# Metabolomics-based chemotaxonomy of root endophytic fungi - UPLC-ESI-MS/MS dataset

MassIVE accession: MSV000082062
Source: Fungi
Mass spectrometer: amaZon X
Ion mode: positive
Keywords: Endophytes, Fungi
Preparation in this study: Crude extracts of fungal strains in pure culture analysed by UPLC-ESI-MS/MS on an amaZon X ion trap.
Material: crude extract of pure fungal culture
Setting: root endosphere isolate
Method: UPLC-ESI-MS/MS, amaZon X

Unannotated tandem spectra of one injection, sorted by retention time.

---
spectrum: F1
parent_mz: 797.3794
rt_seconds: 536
masses: [270.9388,282.9341,369.0813,449.0561,450.1049,451.1091,452.0497,547.1985,548.2314,549.2755,550.2800,615.3548,617.3679,618.3994,619.3350,633.3731,634.3351,635.3616,645.3268,661.3141,663.4001,779.3807]
heights: [0.05,0.03,0.05,0.05,0.03,0.25,0.05,0.12,0.05,0.16,0.03,0.03,1.00,0.31,0.06,0.04,0.02,0.14,0.03,0.02,0.03,0.03]

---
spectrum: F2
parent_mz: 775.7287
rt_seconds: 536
masses: [242.9740,261.0209,314.9990,425.0722,451.1656,533.2272,551.3428,574.3652,575.2289,591.3455,592.3036,610.3034,719.3553,736.4619,737.3676,738.3971,739.5598,754.4327,755.5164,756.5584,757.6085,758.5912]
heights: [0.04,0.06,0.05,0.04,0.04,0.08,0.06,0.11,0.04,0.06,0.12,0.05,0.05,0.05,0.16,0.06,0.09,0.11,0.27,0.09,1.00,0.40]

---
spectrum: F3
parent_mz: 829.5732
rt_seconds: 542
masses: [389.0903,399.0553,437.0974,453.1189,454.0834,466.2963,533.2516,535.2225,551.2611,552.2765,553.2389,603.3589,647.4008,648.4247,649.3720,665.3863,666.4393,667.3887,668.4066,709.4501,811.4404,812.4197]
heights: [0.02,0.07,0.03,1.00,0.23,0.03,0.04,0.05,0.76,0.18,0.06,0.03,0.12,0.02,0.06,0.25,0.10,0.29,0.15,0.10,0.09,0.02]

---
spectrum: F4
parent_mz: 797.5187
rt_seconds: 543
masses: [271.0262,319.0947,369.0548,435.0813,451.1222,452.1580,485.1890,531.2162,549.2440,550.2253,551.2515,617.3868,618.3393,619.4072,620.3821,635.3569,636.3788,645.3718,663.4037,664.4023,677.3894,779.3707]
heights: [0.04,0.03,0.12,0.03,1.00,0.23,0.05,0.03,0.64,0.19,0.03,0.13,0.03,0.95,0.28,0.36,0.13,0.02,0.09,0.03,0.10,0.04]

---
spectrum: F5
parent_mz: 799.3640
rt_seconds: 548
masses: [321.1252,369.0121,451.1109,453.0940,454.1041,533.1823,549.2129,551.2603,552.2255,619.3618,620.3526,635.4105,637.3701,638.3824,647.4411,648.4733,665.3770,666.3979,679.4165,680.2947,781.4425,782.4678]
heights: [0.04,0.05,0.06,1.00,0.23,0.03,0.03,0.61,0.16,0.05,0.04,0.02,0.34,0.10,0.05,0.02,0.18,0.05,0.10,0.03,0.09,0.04]

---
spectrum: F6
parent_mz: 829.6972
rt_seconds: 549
masses: [300.0056,300.9335,328.9422,399.0435,451.0974,452.1370,453.1270,495.1563,549.2670,550.1923,551.2438,593.3118,631.2936,647.4324,649.3882,650.3842,651.3659,663.4183,665.4062,666.3690,667.4232,809.4545]
heights: [0.03,0.08,0.02,0.10,0.11,0.03,0.08,0.08,0.12,0.02,0.08,0.04,0.01,0.03,1.00,0.36,0.06,0.04,0.09,0.02,0.03,0.02]

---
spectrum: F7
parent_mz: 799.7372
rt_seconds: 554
masses: [270.9248,368.9814,431.1401,453.1071,454.1158,467.1435,535.2070,551.2341,552.2517,553.2758,593.2872,619.4425,637.3914,638.3630,639.2535,647.3630,665.3876,666.3818,679.3949,680.3456,781.4826,782.4370]
heights: [0.03,0.03,0.03,1.00,0.18,0.03,0.03,0.48,0.14,0.03,0.03,0.03,0.28,0.08,0.03,0.08,0.20,0.06,0.07,0.04,0.04,0.04]

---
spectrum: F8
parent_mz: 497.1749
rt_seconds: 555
masses: [180.9704,206.9625,220.9536,232.9957,234.0225,248.9394,249.9951,260.9822,315.0480,328.9659,366.9368,399.9910,400.9185,426.9117,427.8904,436.9411,451.0362,462.1071,476.9973,477.9613,479.0120,480.0725]
heights: [0.11,0.18,0.09,0.35,0.11,1.00,0.12,0.07,0.10,0.07,0.21,0.06,0.06,0.28,0.07,0.09,0.14,0.08,0.56,0.08,0.81,0.30]

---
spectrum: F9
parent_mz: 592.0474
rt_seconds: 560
masses: [173.0674,175.1447,269.1493,271.0938,297.0435,298.0426,313.1439,315.0621,315.2068,353.1679,354.1447,381.1499,382.2314,409.1505,410.2159,411.2080,427.2127,428.1796,555.3534,556.2660,573.3467,574.2669]
heights: [0.14,0.08,0.13,0.07,0.21,0.07,0.38,0.21,0.09,0.26,0.07,0.49,0.13,1.00,0.23,0.19,0.47,0.13,0.09,0.07,0.75,0.16]

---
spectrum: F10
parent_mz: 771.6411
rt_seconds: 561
masses: [257.0758,383.0920,389.1273,399.1834,425.0958,427.1903,439.0604,445.1826,555.2715,565.1796,571.3042,573.3871,590.8356,591.3331,609.3098,610.3471,699.3940,717.4148,735.3912,736.3340,753.3488,754.4390]
heights: [0.05,0.10,0.05,0.09,0.09,0.11,0.17,0.05,0.08,0.11,0.06,0.14,0.05,0.40,0.32,0.06,0.10,0.19,1.00,0.11,0.54,0.12]

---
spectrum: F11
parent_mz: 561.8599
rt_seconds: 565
masses: [173.1122,201.0661,241.0505,255.0681,269.0365,271.1902,297.1045,299.1843,313.1815,314.1455,315.1229,353.1011,381.2060,407.0529,409.1681,410.1528,411.2384,427.1894,428.1829,449.1059,543.2747,544.2836]
heights: [0.07,0.07,0.10,0.14,0.24,0.06,0.16,0.16,0.29,0.20,0.19,0.11,0.38,0.09,1.00,0.18,0.07,0.40,0.11,0.12,0.28,0.11]

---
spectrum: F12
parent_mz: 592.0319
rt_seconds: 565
masses: [201.0728,269.0772,279.0955,297.0681,299.1455,301.0938,313.0671,313.2430,314.1240,314.9435,315.1987,381.2338,382.2112,409.1298,410.1133,411.2215,427.1702,428.2191,572.1405,573.3324,574.1588,574.5021]
heights: [0.09,0.18,0.08,0.27,0.14,0.11,0.22,0.09,0.13,0.10,0.11,0.43,0.15,1.00,0.26,0.11,0.39,0.10,0.17,0.67,0.11,0.09]

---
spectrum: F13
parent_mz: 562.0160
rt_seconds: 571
masses: [173.0702,201.1027,269.0229,273.1208,292.9956,297.0077,299.0506,313.1816,314.1225,315.1863,316.1651,353.2065,381.1387,382.2164,383.2285,409.1757,410.1788,411.1376,421.1046,427.1339,449.0675,543.3274]
heights: [0.18,0.10,0.29,0.12,0.10,0.26,0.11,0.39,0.17,0.31,0.10,0.24,0.44,0.10,0.12,1.00,0.34,0.21,0.09,0.50,0.15,0.31]

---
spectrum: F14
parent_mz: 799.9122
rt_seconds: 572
masses: [270.9095,291.0978,369.0410,389.1387,453.1086,454.1444,455.1154,533.2029,534.2560,535.2679,551.2419,552.2325,553.3168,619.3398,637.3887,638.3359,639.4022,647.3129,665.3735,666.3847,679.3721,781.4388]
heights: [0.02,0.02,0.05,0.02,1.00,0.31,0.03,0.03,0.02,0.02,0.69,0.17,0.07,0.06,0.36,0.08,0.02,0.03,0.09,0.04,0.06,0.03]

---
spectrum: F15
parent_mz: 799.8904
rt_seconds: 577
masses: [369.1037,453.1433,454.1513,455.1032,551.2805,552.2859,553.2325,574.2761,619.3647,637.3840,638.4155,647.3607,665.4406,679.4146,680.4579,759.3894,760.4290,761.4479,777.4520,778.4030,779.4496,781.5619]
heights: [0.04,1.00,0.25,0.03,0.56,0.17,0.04,0.03,0.05,0.37,0.10,0.03,0.09,0.11,0.03,0.08,0.12,0.05,0.14,0.22,0.11,0.04]

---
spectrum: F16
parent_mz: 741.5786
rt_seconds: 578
masses: [275.1200,381.0379,383.0740,389.0955,391.0408,409.1314,425.0430,427.1526,445.1494,493.2316,517.2046,535.2202,543.3000,561.2859,571.2690,579.3344,589.2823,669.3679,687.3727,705.4281,722.7025,723.3686]
heights: [0.07,0.06,0.11,0.05,0.07,0.14,0.08,0.16,0.07,0.06,0.06,0.10,0.18,0.61,0.09,0.40,0.06,0.12,0.16,0.77,0.07,1.00]

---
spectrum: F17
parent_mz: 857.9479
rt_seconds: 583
masses: [321.1168,349.0320,356.9758,389.0817,427.1088,428.1239,453.1387,454.1178,455.0319,487.2841,488.2351,551.2794,552.2145,649.4005,650.3783,651.4048,661.4637,662.4238,695.4667,696.4495,723.3661,737.4172]
heights: [0.02,0.01,0.02,0.01,0.06,0.01,0.28,0.10,0.02,0.08,0.02,0.27,0.06,1.00,0.37,0.06,0.07,0.03,0.14,0.06,0.03,0.04]

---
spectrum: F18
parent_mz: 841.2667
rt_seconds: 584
masses: [242.9381,369.0515,453.1070,467.2016,493.1723,495.1625,496.1360,575.2231,591.2980,593.2940,594.3051,595.3406,619.3143,637.4001,638.4044,679.4048,689.3974,707.4238,708.3752,721.4086,823.4661,824.4623]
heights: [0.03,0.04,0.03,0.02,0.03,1.00,0.22,0.03,0.04,0.54,0.19,0.02,0.03,0.15,0.05,0.05,0.03,0.18,0.06,0.04,0.05,0.03]

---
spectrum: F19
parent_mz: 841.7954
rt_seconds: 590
masses: [242.9334,244.9886,271.0056,368.9605,437.0150,438.0591,453.1446,495.1341,496.1640,497.0793,551.3537,593.2753,594.2780,595.4034,619.3658,637.3108,638.3661,679.4263,689.3569,707.4149,708.4180,823.5165]
heights: [0.09,0.04,0.04,0.04,0.04,0.04,0.03,1.00,0.24,0.05,0.03,0.80,0.22,0.06,0.06,0.20,0.11,0.12,0.06,0.25,0.07,0.06]

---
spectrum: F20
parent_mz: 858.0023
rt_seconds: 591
masses: [258.8824,427.0683,428.0339,453.1175,454.1497,479.1389,551.2373,552.2050,577.2863,607.2260,609.3629,649.3956,650.3326,651.3690,652.4394,661.4221,695.4854,696.3946,723.3590,724.4457,837.3489,839.4792]
heights: [0.06,0.09,0.05,0.34,0.22,0.07,0.20,0.09,0.07,0.05,0.07,1.00,0.27,0.14,0.10,0.07,0.21,0.05,0.13,0.09,0.15,0.11]

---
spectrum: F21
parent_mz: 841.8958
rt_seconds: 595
masses: [437.1482,453.1231,454.1262,495.1767,496.1970,497.2227,551.2673,552.2764,575.3483,593.3135,594.3033,595.3707,619.4072,620.3268,637.4119,638.3860,665.4441,679.3919,680.3635,707.4084,721.4024,781.4259]
heights: [0.04,0.36,0.10,1.00,0.25,0.04,0.27,0.06,0.05,0.54,0.13,0.04,0.12,0.04,0.14,0.05,0.06,0.12,0.05,0.09,0.03,0.03]

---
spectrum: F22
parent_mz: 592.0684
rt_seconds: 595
masses: [173.0472,229.0584,241.1339,255.0663,259.1467,269.0832,297.0284,299.1407,313.1049,314.2566,315.1519,315.8969,381.1578,409.1406,410.2021,411.2142,427.2670,428.1779,573.3077,573.7843,574.2701,575.3005]
heights: [0.28,0.16,0.14,0.21,0.12,0.24,0.26,0.12,0.34,0.23,0.25,0.12,0.41,1.00,0.36,0.26,0.40,0.23,0.76,0.12,0.11,0.12]

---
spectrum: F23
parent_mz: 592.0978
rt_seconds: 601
masses: [177.0890,201.1228,215.0304,240.9922,243.1704,269.0560,297.0912,313.1795,315.1341,381.1686,382.2252,409.1032,410.1009,411.2296,427.1865,429.0454,439.1783,495.1642,555.2550,556.2679,573.3142,574.1479]
heights: [0.17,0.13,0.13,0.12,0.16,0.59,0.40,0.46,0.37,0.62,0.24,0.98,0.30,0.17,0.51,0.14,0.20,0.22,0.11,0.16,1.00,0.19]

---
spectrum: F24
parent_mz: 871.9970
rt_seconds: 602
masses: [283.0217,399.0216,461.9486,495.1509,496.1153,525.0574,527.0223,577.3030,593.2704,594.2878,631.4149,649.3726,664.2836,665.2764,667.4260,668.1725,668.4133,707.4016,851.6649,852.2566,853.4697,854.4036]
heights: [0.07,0.07,0.13,1.00,0.10,0.11,0.12,0.08,0.61,0.13,0.08,0.07,0.13,0.32,0.47,0.09,0.11,0.18,0.10,0.13,0.09,0.15]

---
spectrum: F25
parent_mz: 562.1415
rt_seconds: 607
masses: [173.0118,189.1281,241.0551,269.1010,271.0731,297.1131,299.1006,313.1525,314.1808,315.1374,353.1470,381.1788,382.2456,391.1275,407.0679,409.1383,410.1202,411.1960,427.1750,428.1849,449.1107,543.3165]
heights: [0.17,0.09,0.18,0.19,0.09,0.14,0.15,0.43,0.27,0.33,0.11,0.37,0.17,0.13,0.16,1.00,0.11,0.17,0.42,0.13,0.17,0.26]

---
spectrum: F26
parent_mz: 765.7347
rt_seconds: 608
masses: [291.1432,313.1837,365.0273,383.1305,409.1269,427.1517,481.1566,543.3137,561.3134,577.3141,595.1537,603.0891,603.3416,651.4016,669.3376,687.2437,711.4530,729.4464,730.4313,747.4460,748.4428,749.4266]
heights: [0.05,0.07,0.05,0.09,0.10,0.10,0.10,0.17,0.10,0.05,0.04,0.06,0.09,0.04,0.11,0.05,0.04,0.40,0.06,1.00,0.08,0.10]

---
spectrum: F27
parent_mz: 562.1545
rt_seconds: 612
masses: [173.0490,201.0666,202.2221,229.1030,269.0856,297.0914,299.1361,313.1548,314.1614,315.1595,353.2141,381.2326,382.1662,383.1722,409.1638,410.1236,411.2021,427.1591,428.3198,429.1122,449.1476,543.2869]
heights: [0.14,0.20,0.09,0.09,0.28,0.20,0.17,0.49,0.24,0.29,0.16,0.60,0.13,0.14,1.00,0.25,0.19,0.45,0.09,0.10,0.19,0.31]

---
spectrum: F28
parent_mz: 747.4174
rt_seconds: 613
masses: [365.0985,409.1153,479.0035,497.0112,499.1633,535.2735,559.2121,577.2079,585.3295,587.2913,589.4273,651.4292,669.3452,687.3815,688.3723,711.3162,726.4297,727.5221,728.4962,729.4357,730.4566,745.5530]
heights: [0.04,0.04,0.04,0.05,0.03,0.04,0.04,0.04,0.08,0.03,0.04,0.03,0.04,0.06,0.03,0.04,0.04,1.00,0.33,0.39,0.03,0.21]

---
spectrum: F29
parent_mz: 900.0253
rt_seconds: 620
masses: [427.0416,437.0885,438.0786,487.2621,495.1970,496.1913,497.1758,593.3268,594.2780,595.2933,677.4719,691.4295,692.3676,693.2982,693.4913,695.4860,696.4343,697.4338,703.4261,704.4578,737.4401,738.4355]
heights: [0.05,0.03,0.02,0.02,0.35,0.11,0.03,0.30,0.11,0.01,0.01,1.00,0.35,0.05,0.02,0.10,0.04,0.01,0.08,0.05,0.05,0.03]

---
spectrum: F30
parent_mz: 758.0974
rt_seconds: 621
masses: [269.0725,355.1450,379.1939,441.1737,452.1577,483.2460,505.0981,551.2059,627.2767,645.2101,711.5408,719.5145,721.0715,721.2327,727.6093,737.4229,737.6931,738.3022,738.6588,739.5374,740.5536,741.5384]
heights: [0.04,0.08,0.04,0.04,0.04,0.07,0.05,0.05,0.03,0.03,0.03,0.03,0.03,0.04,0.13,0.17,0.03,0.05,0.07,1.00,0.43,0.24]

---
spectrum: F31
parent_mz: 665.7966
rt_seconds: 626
masses: [202.9052,373.1238,397.0708,453.1109,454.1444,465.1606,467.2130,468.1164,503.2533,505.1351,533.2878,534.2040,535.2144,551.2531,552.2713,585.3885,603.3207,604.4292,605.3751,647.3615,648.3287,649.3981]
heights: [0.21,0.02,0.04,0.32,0.14,0.07,0.13,0.03,0.08,0.02,0.08,0.04,0.06,0.19,0.05,0.03,0.08,0.03,0.04,1.00,0.35,0.04]

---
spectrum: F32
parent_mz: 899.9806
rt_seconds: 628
masses: [427.0177,437.1302,453.1310,454.1674,467.1737,487.2549,495.1660,496.1500,551.3671,552.2158,593.3266,594.3336,649.4101,650.4072,651.3409,691.4243,692.4125,693.3710,695.4111,703.4984,735.4703,737.3941]
heights: [0.05,0.04,0.10,0.04,0.04,0.03,0.29,0.09,0.08,0.04,0.29,0.05,0.27,0.11,0.04,1.00,0.33,0.03,0.09,0.10,0.04,0.06]

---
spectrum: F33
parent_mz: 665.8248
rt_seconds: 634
masses: [202.9334,300.9948,453.1084,454.0864,465.1826,467.2599,468.2279,533.2024,535.2687,551.2278,552.2296,585.3275,593.3657,603.3514,605.3267,611.5017,629.4792,645.2473,645.4914,647.3241,648.3752,649.3883]
heights: [0.16,0.06,0.44,0.16,0.08,0.10,0.06,0.07,0.06,0.16,0.07,0.08,0.04,0.11,0.06,0.04,0.08,0.05,0.06,1.00,0.45,0.09]

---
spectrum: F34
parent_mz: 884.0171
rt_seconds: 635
masses: [284.9164,410.9783,437.1339,495.1711,496.1808,497.1487,537.1981,538.1789,593.2698,594.2906,635.2866,636.2646,637.2613,679.3699,680.3688,689.4229,707.3792,708.4138,721.4270,749.3970,823.4498,865.4302]
heights: [0.04,0.04,0.09,1.00,0.29,0.04,0.20,0.08,0.61,0.19,0.10,0.03,0.03,0.28,0.10,0.05,0.13,0.04,0.09,0.04,0.05,0.06]

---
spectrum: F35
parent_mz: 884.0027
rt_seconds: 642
masses: [268.8950,284.9178,286.8628,479.0985,495.1766,496.1707,537.1825,538.2155,593.3115,594.2941,619.3269,635.2964,636.3318,637.3223,638.3358,679.3936,680.4363,707.3647,708.4464,721.3732,749.4106,865.3699]
heights: [0.05,0.08,0.05,0.14,0.36,0.15,1.00,0.27,0.25,0.14,0.05,0.57,0.22,0.18,0.08,0.15,0.08,0.11,0.05,0.05,0.08,0.07]

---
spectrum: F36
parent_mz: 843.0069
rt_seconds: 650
masses: [437.0726,495.1895,496.1385,497.2115,537.2553,593.3251,594.3278,595.3145,619.3559,635.3444,636.3524,637.3685,638.3946,639.3380,661.4069,679.4575,680.4581,681.4039,689.3770,707.4272,721.5375,823.5087]
heights: [0.03,1.00,0.29,0.07,0.14,0.67,0.21,0.06,0.04,0.11,0.04,0.08,0.04,0.04,0.03,0.18,0.08,0.05,0.03,0.12,0.04,0.04]

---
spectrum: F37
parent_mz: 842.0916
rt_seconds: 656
masses: [242.9424,369.0160,437.1027,495.1522,496.1676,537.2365,551.2627,593.3082,594.3201,595.2905,619.3989,635.4315,637.3865,638.3568,679.4294,707.3674,708.3838,793.2914,800.1721,821.4058,822.3687,823.4917]
heights: [0.04,0.06,0.07,1.00,0.30,0.11,0.06,0.68,0.20,0.07,0.05,0.07,0.23,0.08,0.16,0.07,0.05,0.05,0.06,0.09,0.08,0.07]

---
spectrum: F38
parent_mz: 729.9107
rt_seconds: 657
masses: [207.0082,293.1295,360.9021,404.8928,427.1425,429.0760,444.9507,445.1824,478.9987,507.1372,509.0345,641.5020,642.4278,661.1221,671.3585,693.5384,694.5234,709.1031,709.5217,711.5546,712.5116,713.5522]
heights: [0.01,0.01,0.03,0.03,0.02,0.01,0.02,0.02,0.02,0.01,0.02,0.04,0.01,0.02,0.01,0.07,0.02,0.01,0.02,1.00,0.46,0.11]

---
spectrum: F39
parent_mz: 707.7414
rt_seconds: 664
masses: [242.9574,244.9408,245.9549,437.1201,446.2142,447.1211,467.1924,495.1815,496.1873,503.2642,507.2196,545.2507,575.3153,577.2786,578.3168,593.2806,594.3094,645.4011,646.3807,689.3932,690.3684,691.3555]
heights: [0.07,0.36,0.03,0.06,0.03,0.03,0.03,0.27,0.10,0.02,0.05,0.03,0.06,0.08,0.03,0.18,0.05,0.06,0.03,1.00,0.36,0.03]

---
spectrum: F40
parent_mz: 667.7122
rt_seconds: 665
masses: [416.7409,443.1599,445.1519,453.1906,479.1362,495.2217,496.2571,587.3845,588.4185,593.3513,594.3500,605.3876,606.3890,607.3929,629.4363,631.3091,647.1092,647.2906,647.4815,648.3230,649.3704,650.3271]
heights: [0.02,0.02,0.03,0.02,0.01,0.05,0.02,0.07,0.05,0.07,0.03,1.00,0.36,0.06,0.02,0.01,0.02,0.02,0.01,0.02,0.28,0.06]

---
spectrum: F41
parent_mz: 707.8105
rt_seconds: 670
masses: [242.9395,244.9352,437.1374,467.1799,495.1776,496.1139,503.2148,507.2067,508.1524,519.1936,575.3792,577.2557,593.2886,594.2300,627.4180,645.3999,646.3694,671.3701,672.4280,689.3835,690.4086,691.4479]
heights: [0.05,0.42,0.06,0.04,0.32,0.10,0.04,0.07,0.03,0.03,0.06,0.06,0.23,0.05,0.06,0.09,0.06,0.06,0.03,1.00,0.40,0.09]

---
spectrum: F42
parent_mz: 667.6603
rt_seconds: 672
masses: [202.8527,307.0108,319.9597,382.9877,417.0524,453.1688,495.2185,524.3419,531.1434,551.2803,553.0966,587.3824,593.3806,605.3716,606.3572,621.1827,629.4932,630.5461,647.3378,648.3428,649.3650,650.3747]
heights: [0.03,0.04,0.04,0.07,0.05,0.08,0.08,0.13,0.03,0.04,0.04,0.07,0.05,1.00,0.37,0.03,0.03,0.04,0.35,0.09,0.37,0.16]

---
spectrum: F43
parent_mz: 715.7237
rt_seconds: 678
masses: [251.0179,293.0416,336.9655,337.1706,377.1392,379.1007,380.1583,423.0588,451.0865,464.8683,468.1608,531.1158,575.3715,677.2172,679.2162,695.3115,695.5526,696.4977,697.1818,697.5544,698.5123,699.5942]
heights: [0.15,0.05,0.05,0.04,0.04,0.06,0.04,0.09,0.08,0.03,0.06,0.04,0.05,0.04,0.05,0.18,0.10,0.17,0.09,1.00,0.30,0.08]

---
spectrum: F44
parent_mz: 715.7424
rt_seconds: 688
masses: [239.0361,251.0753,252.0733,293.0946,335.0967,337.1049,338.1136,379.1263,380.1385,419.2282,423.1309,424.1653,451.2013,452.1782,503.3257,505.3308,520.2720,677.5095,695.5795,696.5441,697.5779,713.5358]
heights: [0.01,0.11,0.02,0.06,0.01,0.11,0.02,0.14,0.03,0.03,0.09,0.03,0.13,0.04,0.02,0.01,0.01,0.03,1.00,0.50,0.09,0.19]

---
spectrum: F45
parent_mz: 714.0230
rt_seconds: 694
masses: [251.0815,251.9974,267.9595,293.0710,294.9284,308.9405,337.0717,338.0410,360.8966,362.9907,379.0998,380.0897,422.7715,423.0510,424.1705,451.1783,505.2712,654.4910,677.4904,695.5354,696.4903,697.5641]
heights: [0.08,0.02,0.02,0.05,0.02,0.03,0.12,0.03,0.02,0.02,0.14,0.05,0.01,0.03,0.02,0.17,0.02,0.02,0.04,1.00,0.29,0.05]

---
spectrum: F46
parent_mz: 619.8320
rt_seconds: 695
masses: [189.0571,203.1261,205.2317,217.0424,229.0587,231.1107,243.1084,261.1111,297.2019,312.9896,317.0257,381.0953,409.2597,423.1893,435.1379,515.3389,519.3142,533.3986,583.4621,584.3370,601.4714,602.4503]
heights: [0.04,0.03,0.04,0.04,0.07,0.07,0.07,0.04,0.07,0.03,0.03,0.04,0.04,0.04,0.04,0.04,0.05,0.03,0.14,0.04,1.00,0.35]

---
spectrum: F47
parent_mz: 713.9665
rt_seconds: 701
masses: [251.0508,337.0494,379.1386,419.2231,423.1242,451.1027,538.2550,631.4117,636.3309,637.3607,647.4432,648.4583,649.4294,650.5010,677.4866,692.4032,693.3959,694.5052,695.5411,696.5490,697.5139,711.4928]
heights: [0.09,0.10,0.13,0.04,0.06,0.12,0.04,0.03,0.05,0.04,0.06,0.54,0.57,0.05,0.06,0.17,0.14,0.06,1.00,0.39,0.10,0.06]

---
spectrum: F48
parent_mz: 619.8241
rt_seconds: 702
masses: [199.0754,203.1275,215.0637,229.0938,231.0815,271.0890,369.1679,393.2048,461.2686,485.0842,495.1971,499.1903,574.2048,583.5104,584.3779,599.2383,600.2640,600.6000,601.2467,601.5831,602.2292,603.2123]
heights: [0.02,0.02,0.01,0.02,0.01,0.01,0.02,0.01,0.02,0.03,0.11,0.02,0.02,0.03,0.01,0.02,0.03,0.02,1.00,0.05,0.39,0.11]

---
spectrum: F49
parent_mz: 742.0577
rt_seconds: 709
masses: [250.9985,293.0903,309.2016,337.0703,337.9973,351.1665,353.0222,379.0872,380.1820,395.2080,419.3493,423.0642,424.0234,451.1710,478.0841,503.2677,706.5843,723.5369,724.5685,725.5264,725.7415,739.4800]
heights: [0.25,0.13,0.03,0.17,0.03,0.03,0.06,0.11,0.03,0.05,0.04,0.05,0.03,0.11,0.03,0.03,0.03,1.00,0.46,0.11,0.03,0.03]

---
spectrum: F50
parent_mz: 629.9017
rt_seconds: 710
masses: [189.1503,213.0521,217.0638,243.0696,245.1596,257.0851,273.2208,285.0829,297.0961,365.1482,419.0594,461.2640,463.1774,464.2810,465.2363,489.2650,490.3655,532.3153,533.2831,543.3656,611.4992,612.4774]
heights: [0.13,0.19,0.20,0.12,0.16,0.13,0.13,0.12,0.17,0.13,0.12,0.18,0.16,0.17,0.12,0.15,0.13,0.18,0.23,0.40,1.00,0.48]

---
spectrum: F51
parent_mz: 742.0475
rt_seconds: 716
masses: [251.0352,276.0840,293.0675,337.0902,379.1012,419.1304,423.1408,451.1504,520.2758,524.1914,557.0546,572.7485,573.7852,705.5098,706.5709,711.7022,721.5235,722.5760,723.5952,724.5632,725.5272,739.5771]
heights: [0.12,0.02,0.05,0.07,0.13,0.05,0.07,0.10,0.03,0.04,0.04,0.03,0.02,0.04,0.02,0.03,0.13,0.11,1.00,0.32,0.05,0.05]

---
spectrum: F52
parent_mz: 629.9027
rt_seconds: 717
masses: [187.0586,203.0751,243.0708,285.1725,297.1425,313.0848,315.1460,327.1027,359.1426,365.1241,395.1510,447.2355,461.2729,463.2531,479.2519,517.1320,519.2604,543.3357,547.4494,592.9736,611.5062,612.4769]
heights: [0.13,0.13,0.10,0.11,0.16,0.10,0.12,0.11,0.17,0.12,0.10,0.11,0.11,0.14,0.12,0.10,0.17,0.15,0.16,0.11,1.00,0.39]

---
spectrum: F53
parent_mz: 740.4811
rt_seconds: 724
masses: [251.0275,252.0382,293.0801,337.0418,338.1098,365.1385,366.0771,375.2220,379.1149,433.1775,434.0881,451.2002,583.3983,692.5942,696.4417,703.5070,709.5757,710.6317,721.5646,722.5372,723.5627,724.4432]
heights: [0.09,0.02,0.10,0.10,0.02,0.09,0.02,0.02,0.05,0.04,0.02,0.04,0.04,0.02,0.02,0.02,0.22,0.06,1.00,0.35,0.20,0.02]

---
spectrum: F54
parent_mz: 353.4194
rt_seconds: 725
masses: [187.0840,189.0210,201.0223,204.1667,256.9583,281.0198,296.3030,296.9586,335.1156]
heights: [0.90,0.27,1.00,0.07,0.22,0.25,0.40,0.74,0.78]

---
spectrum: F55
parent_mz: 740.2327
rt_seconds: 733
masses: [251.0514,293.0598,337.0984,365.2216,379.0528,423.1071,451.2637,655.0976,695.4752,696.5192,705.6357,707.4512,709.5714,711.5067,713.7636,718.3475,719.4876,720.3433,721.5378,722.5709,723.5529,737.5338]
heights: [0.12,0.07,0.12,0.05,0.05,0.10,0.09,0.07,0.28,0.24,0.06,0.07,0.17,0.13,0.06,0.05,0.23,0.05,1.00,0.42,0.75,0.17]

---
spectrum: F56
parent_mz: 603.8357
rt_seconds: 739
masses: [177.1164,229.0153,241.0519,243.0360,257.1741,265.1190,285.1449,313.1312,315.0471,315.9513,333.0042,337.0310,343.0826,396.0424,397.1029,495.1252,507.3729,557.1745,583.3124,584.3005,585.4625,586.4769]
heights: [0.07,0.06,0.07,0.11,0.07,0.07,0.07,0.07,0.21,0.10,0.09,0.21,0.06,0.07,0.06,0.10,0.11,0.09,0.53,0.28,1.00,0.31]

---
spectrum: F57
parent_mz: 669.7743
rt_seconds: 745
masses: [251.0430,293.1181,337.0890,338.1089,365.1344,433.1267,497.1448,582.2972,583.2952,613.5259,614.5477,615.5244,631.5055,639.4933,640.4619,648.4017,648.6280,651.5035,652.4919,653.5344,663.4404,664.3232]
heights: [0.32,0.17,0.19,0.08,0.20,0.09,0.26,0.74,0.24,0.62,0.37,0.12,0.14,0.36,0.09,0.11,0.07,1.00,0.48,0.08,0.24,0.11]

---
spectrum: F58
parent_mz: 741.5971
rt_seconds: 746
masses: [251.0125,293.0657,337.0860,379.1675,423.2585,503.2608,693.5057,702.5322,705.5944,709.5565,711.5766,712.5809,719.4765,720.6140,721.5768,722.5782,723.6000,724.6167,735.5369,736.5375,737.5683,738.5123]
heights: [0.08,0.05,0.05,0.13,0.06,0.05,0.06,0.07,0.09,0.07,0.57,0.15,0.08,0.10,0.38,0.26,1.00,0.38,0.37,0.36,0.37,0.10]

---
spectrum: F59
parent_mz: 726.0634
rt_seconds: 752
masses: [248.9576,277.1562,321.0781,353.0842,362.9637,363.2502,377.3355,389.0387,393.1149,435.2347,449.3964,490.1784,559.3963,588.1156,640.1785,689.4282,695.6419,705.4445,706.8350,707.6443,708.6385,709.6779]
heights: [0.03,0.02,0.15,0.08,0.07,0.10,0.04,0.02,0.02,0.09,0.02,0.02,0.02,0.07,0.02,0.04,0.10,0.19,0.05,1.00,0.40,0.06]

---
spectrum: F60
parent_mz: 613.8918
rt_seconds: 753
masses: [189.0098,203.1003,245.0716,254.9398,257.0142,271.1352,311.0404,339.2488,340.1517,395.1679,449.2393,463.2736,475.2721,477.2511,489.2298,503.3746,517.3622,531.3884,532.3594,543.3557,557.3163,557.5262]
heights: [0.47,0.60,0.42,0.36,0.36,0.37,0.43,0.52,0.43,0.60,0.59,0.69,0.50,0.66,1.00,0.65,0.53,0.93,0.78,0.58,0.45,0.54]

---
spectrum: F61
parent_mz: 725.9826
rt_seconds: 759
masses: [239.0399,249.0272,277.0335,321.1088,359.1072,363.2566,397.1188,398.0894,407.1222,435.0837,476.1474,639.4940,692.7361,693.2682,705.5826,706.6138,707.5834,708.5516,709.5594,721.5103,722.5467,723.5911]
heights: [0.04,0.05,0.04,0.04,0.04,0.07,0.20,0.09,0.10,0.07,0.06,0.05,0.04,0.08,0.82,0.35,1.00,0.35,0.07,0.07,0.05,0.13]

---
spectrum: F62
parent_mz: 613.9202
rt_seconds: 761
masses: [231.0513,311.1341,337.0647,393.1949,395.1776,407.1683,421.1509,428.0597,449.2101,475.2795,477.2751,489.2922,503.2950,517.3531,529.3164,531.3478,532.3547,543.3874,557.4084,593.3656,594.3700,595.2153]
heights: [0.63,0.48,0.41,0.40,0.47,0.48,0.40,0.45,0.47,0.51,0.40,0.62,0.76,0.61,0.42,0.64,0.44,0.64,0.75,0.84,1.00,0.45]

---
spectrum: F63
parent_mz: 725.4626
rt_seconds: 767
masses: [223.2117,387.0180,388.2719,397.1287,398.1275,399.1096,436.1961,457.0740,475.2647,476.3515,556.2314,599.3250,641.2703,652.4091,693.4951,693.7319,705.0269,705.5911,706.5756,707.5565,708.5330,722.5410]
heights: [0.07,0.05,0.06,0.13,0.22,0.13,0.10,0.06,0.08,0.05,0.06,0.06,0.06,0.06,0.07,0.06,0.10,0.84,0.30,1.00,0.40,0.12]
